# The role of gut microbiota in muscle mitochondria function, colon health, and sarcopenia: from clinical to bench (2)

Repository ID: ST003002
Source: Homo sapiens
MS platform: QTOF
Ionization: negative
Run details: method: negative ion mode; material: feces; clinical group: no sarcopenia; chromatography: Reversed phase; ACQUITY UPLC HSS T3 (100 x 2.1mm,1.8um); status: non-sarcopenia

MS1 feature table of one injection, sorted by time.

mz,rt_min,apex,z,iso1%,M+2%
369.177,2.87,6.9e2,-,-,-
263.093,2.87,4.1e2,-,-,-
342.129,2.88,3.5e2,-,-,-
361.091,2.88,3.2e2,-,-,-
109.030,2.89,3.0e2,-,-,-
504.176,2.90,6.4e2,-,-,-
185.082,2.90,3.6e2,-,-,-
197.903,2.90,3.6e2,-,-,-
214.880,2.90,3.4e2,-,-,-
221.082,2.90,2.8e2,-,-,-
201.835,2.91,4.8e2,-,-,-
97.961,2.91,2.9e2,-,-,-
372.092,2.91,2.6e2,-,-,-
249.112,2.91,2.4e2,-,-,-
269.914,2.92,3.3e2,-,-,-
247.097,2.92,4.3e2,-,-,-
414.104,2.92,3.6e2,-,-,-
323.076,2.92,3.0e2,-,-,-
309.097,2.93,9.5e2,-,-,-
195.067,2.93,8.2e2,-,-,-
577.134,2.93,6.4e2,-,-,-
349.092,2.93,4.0e2,-,-,-
983.990,2.93,3.1e2,-,-,-
215.084,2.94,4.2e2,-,-,-
314.075,2.95,5.7e2,-,-,-
573.197,2.95,3.3e2,-,-,-
366.887,2.96,1.1e3,-,-,-
251.030,2.96,6.5e2,-,-,-
147.033,2.96,4.3e2,-,-,-
188.036,2.96,4.3e2,-,-,-
368.884,2.97,9.6e2,-,-,-
356.145,2.97,4.7e2,-,-,-
455.028,2.97,4.0e2,-,-,-
457.043,2.97,3.2e2,-,-,-
261.087,2.98,7.6e2,-,-,-
319.083,2.98,4.5e2,-,-,-
557.204,2.99,8.0e2,-,-,-
318.108,2.99,3.6e2,-,-,-
293.066,2.99,3.5e2,-,-,-
470.225,3.00,2.6e2,-,-,-
201.889,3.01,3.5e2,-,-,-
983.989,3.01,3.0e2,-,-,-
237.077,3.02,8.1e2,-,-,-
422.072,3.02,4.8e2,-,-,-
130.088,3.02,4.7e2,-,-,-
303.032,3.03,6.9e2,-,-,-
265.084,3.03,5.9e2,-,-,-
222.077,3.03,4.5e2,-,-,-
373.056,3.03,3.5e2,-,-,-
265.051,3.03,2.9e2,-,-,-
268.060,3.04,9.0e2,-,-,-
82.071,3.04,5.3e2,-,-,-
241.041,3.04,5.3e2,-,-,-
355.045,3.05,9.4e2,-,-,-
347.918,3.05,7.2e2,-,-,-
489.139,3.05,6.2e2,-,-,-
117.020,3.05,3.3e2,-,-,-
277.072,3.06,2.8e2,-,-,-
305.915,3.07,1.1e3,-,-,-
307.912,3.07,7.8e2,-,-,-
137.061,3.07,6.4e2,-,-,-
177.056,3.07,6.0e2,-,-,-
243.124,3.07,1.2e3,-,-,-
363.119,3.07,6.2e2,-,-,-
343.888,3.07,5.1e2,-,-,-
488.126,3.07,3.0e2,-,-,-
229.098,3.08,1.2e3,-,-,-
199.098,3.08,3.5e2,-,-,-
193.050,3.09,3.8e2,-,-,-
362.133,3.09,3.2e2,-,-,-
335.077,3.09,3.2e2,-,-,-
245.035,3.10,6.0e2,-,-,-
309.041,3.10,3.3e2,-,-,-
129.056,3.11,8.9e2,-,-,-
369.177,3.11,8.6e2,-,-,-
172.098,3.11,3.9e2,-,-,-
291.087,3.12,1.1e3,-,-,-
85.066,3.12,9.8e2,-,-,-
151.040,3.12,8.4e2,-,-,-
107.051,3.12,4.4e2,-,-,-
233.894,3.12,4.0e2,-,-,-
313.878,3.12,3.5e2,-,-,-
131.071,3.13,9.7e2,-,-,-
255.936,3.13,2.9e2,-,-,-
422.204,3.14,8.8e2,-,-,-
170.885,3.14,5.3e2,-,-,-
336.119,3.14,4.8e2,-,-,-
119.037,3.14,2.9e2,-,-,-
1036.990,3.14,2.6e2,-,-,-
177.845,3.15,4.6e2,-,-,-
187.098,3.15,3.3e2,-,-,-
201.025,3.15,3.0e2,-,-,-
201.889,3.15,2.7e2,-,-,-
111.082,3.16,6.7e2,-,-,-
195.933,3.16,3.7e2,-,-,-
220.845,3.16,3.3e2,-,-,-
222.952,3.17,5.1e2,-,-,-
223.842,3.17,4.3e2,-,-,-
224.827,3.17,4.1e2,-,-,-
547.144,3.17,3.6e2,-,-,-
